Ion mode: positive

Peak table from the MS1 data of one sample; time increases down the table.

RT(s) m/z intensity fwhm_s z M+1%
391 151.035 6.3e3 10 - -
391 231.908 6.2e3 1 - -
391 564.297 6.2e3 4 1 32
391 566.325 3.1e3 5 - -
391 594.350 1.8e4 3 1 29
391 548.369 1.3e4 3 1 27
391 570.352 4.2e3 2 - -
391 268.653 3.4e3 3 - -
391 267.645 3.3e3 4 - -
392 305.662 1.3e4 3 2 32
392 533.387 9.1e3 32 - -
392 363.319 4.7e3 4 - -
392 400.304 4.1e3 12 - -
392 293.664 3.0e3 3 - -
392 519.261 2.9e3 3 - -
392 637.265 4.8e3 5 1 33
392 480.534 4.1e3 2 - -
392 319.135 3.7e3 6 2 41
392 125.085 3.5e3 2 - -
392 300.991 7.2e3 4 1 18
392 625.390 5.7e3 31 - -
392 503.294 4.7e3 2 - -
393 406.271 9.6e3 4 1 20
393 468.307 5.5e3 5 1 22
393 621.294 4.2e3 5 1 28
393 399.175 5.6e3 3 - -
393 156.041 4.6e3 33 - -
393 472.361 2.9e3 19 - -
393 259.153 2.8e3 3 - -
393 301.140 6.1e3 4 - -
393 343.285 2.9e3 5 - -
393 411.093 1.9e4 3 - -
393 412.091 6.2e3 3 - -
393 482.314 4.7e3 2 - -
393 371.098 4.2e3 3 1 41
393 355.068 3.6e3 3 - -
394 413.094 3.7e3 3 - -
394 511.358 9.7e3 6 - -
394 274.656 8.1e3 6 2 27
395 167.012 8.2e3 32 - -
395 255.945 6.2e3 8 - -
395 112.978 5.9e3 32 - -
395 61.008 5.7e3 34 - -
395 502.850 2.9e3 4 - -
395 126.989 2.7e3 12 - -
395 255.942 6.4e3 7 - -
395 142.977 1.6e4 31 - -
395 143.996 8.3e3 31 - -
395 453.375 7.2e3 3 1 20
395 239.966 4.2e3 12 - -
396 504.824 2.8e3 4 - -
396 326.379 7.1e3 3 1 22
396 512.305 4.1e3 3 2 62
396 480.836 3.3e3 5 - -
396 482.812 3.3e3 4 - -
397 406.263 4.6e3 25 - -
397 788.614 3.7e3 9 - -
397 942.634 3.1e3 4 1 55
397 449.810 3.0e3 4 - -
397 501.229 2.8e3 3 - -
397 292.300 7.8e3 4 1 24
397 458.321 6.9e3 4 2 50
397 565.255 3.9e3 4 1 31
397 244.149 3.2e3 3 - -
397 784.577 3.1e3 26 - -
398 273.667 1.5e4 3 - -
398 898.604 7.6e3 4 1 45
398 243.644 7.3e3 3 2 36
398 270.609 6.1e3 3 - -
398 464.703 6.0e3 2 - -
398 443.249 5.5e3 4 - -
398 483.289 5.3e3 3 2 59
398 460.799 4.2e3 4 - -
398 441.209 3.7e3 4 - -
398 520.234 3.5e3 4 - -
398 530.358 1.1e4 3 1 26
398 440.410 1.0e4 3 1 27
398 482.235 7.3e3 4 - -
398 525.313 5.7e3 3 2 50
398 310.310 3.1e3 3 - -
398 273.663 1.4e4 4 2 30
398 414.357 1.1e4 3 1 26
398 548.608 9.6e3 2 - -
398 528.341 6.2e3 3 1 24
398 780.511 4.7e3 3 1 42
398 335.639 4.7e3 4 2 38
398 82.015 3.2e3 10 - -
398 436.307 3.1e3 4 2 56
398 649.316 2.8e3 4 - -
399 854.579 2.0e4 4 1 42
399 272.659 1.0e4 4 2 33
399 632.323 8.4e3 3 1 33
399 285.674 5.3e3 4 2 42
399 586.325 3.6e3 3 - -
399 438.785 3.9e3 4 - -
399 490.286 5.4e3 4 1 25
399 859.539 3.6e3 2 1 46
400 815.509 8.2e3 4 1 43
400 309.277 1.1e4 3 1 20
400 736.477 7.1e3 4 - -
400 343.286 3.6e3 4 - -
401 594.307 8.8e3 3 1 30
401 510.585 6.5e3 2 - -
401 316.632 4.3e3 3 1 18
401 771.483 1.4e4 4 1 34
401 415.303 3.5e3 3 - -
402 727.458 1.9e4 4 1 36
402 692.457 5.5e3 4 1 39
402 330.248 3.3e3 4 - -
402 366.321 3.2e3 4 - -
402 424.789 2.8e3 2 - -
402 350.325 2.3e4 3 1 19
402 151.096 1.1e4 3 - -
402 343.223 8.6e3 3 1 23
402 190.627 6.2e3 3 2 31
402 394.349 5.8e3 4 1 22
402 389.218 5.6e3 3 1 16
402 364.270 4.7e3 3 1 31
402 172.112 3.8e3 3 2 23
402 345.193 3.6e3 4 - -
402 199.635 3.5e3 3 2 31
402 323.252 3.4e3 3 - -
403 380.246 2.1e4 3 1 17
403 339.220 1.1e4 3 1 18
403 346.258 7.7e3 3 1 26
403 357.230 7.1e3 3 1 18
403 247.241 6.4e3 3 - -
403 321.208 5.9e3 3 - -
403 150.100 3.2e3 3 - -
403 398.218 3.2e3 3 - -
403 360.361 7.2e3 3 1 25
403 247.244 6.2e3 4 - -
403 784.588 2.9e3 6 - -
403 228.233 1.2e4 3 - -
403 225.911 5.6e3 13 - -
403 252.133 4.4e3 5 - -
403 699.399 2.7e3 2 - -
404 464.531 7.7e3 3 - -
404 648.431 5.5e3 4 - -
404 661.451 3.5e3 4 - -
404 245.631 3.4e3 3 - -
404 273.667 3.3e3 3 - -
404 617.424 4.7e3 4 - -
404 229.139 3.4e3 13 - -
404 655.379 3.1e3 4 1 34
405 538.343 3.2e3 17 - -
405 426.358 5.5e3 3 - -
406 573.397 5.6e3 4 - -
406 611.352 3.2e3 3 1 35
406 431.315 1.1e4 3 1 27
406 604.406 4.8e3 4 1 29
406 217.104 4.4e3 3 - -
407 494.320 9.9e3 6 1 22
407 255.942 5.9e3 17 - -
407 529.371 6.0e3 4 - -
407 272.933 4.1e3 31 - -
407 198.940 3.3e3 31 - -
407 232.927 3.2e3 18 - -
407 158.026 1.8e4 88 - -
407 239.966 4.8e3 8 - -
407 574.426 3.4e3 3 - -
408 677.337 7.1e3 3 1 39
408 534.390 3.4e3 5 - -
408 394.271 1.1e4 3 1 24
408 372.281 4.4e3 3 - -
408 560.383 3.8e3 4 1 31
408 73.532 3.5e3 33 - -
408 485.347 6.1e3 5 - -
408 287.662 5.8e3 3 2 32
408 262.120 4.2e3 6 2 23
408 530.406 4.0e3 3 1 29
408 82.015 3.0e3 16 - -
409 523.234 5.2e3 5 1 27
409 558.352 3.0e3 5 - -
409 226.160 2.8e3 3 - -
409 486.376 5.1e3 3 1 35
409 450.283 4.3e3 3 - -
409 262.123 3.6e3 7 2 27
409 441.321 7.9e3 4 - -
409 184.002 6.6e3 21 - -
409 313.273 6.6e3 5 - -
409 271.151 2.8e3 4 - -
410 397.295 5.0e3 4 - -
410 442.352 4.3e3 5 1 28
410 414.320 3.7e3 5 1 30
410 375.249 1.7e4 4 1 17
410 185.114 4.8e3 31 - -
410 128.019 4.5e3 32 - -
410 472.399 4.2e3 2 1 30
410 110.008 8.8e3 31 - -
411 474.294 5.9e3 3 1 25
411 516.357 3.3e3 5 1 28
411 360.361 2.2e4 3 1 23
411 245.635 6.2e3 2 - -
411 574.387 8.4e3 3 1 33
411 346.268 5.2e3 3 1 24
411 339.287 3.3e3 6 - -
411 447.220 2.9e3 3 - -
412 324.289 5.2e3 3 1 24
412 239.969 4.2e3 3 - -
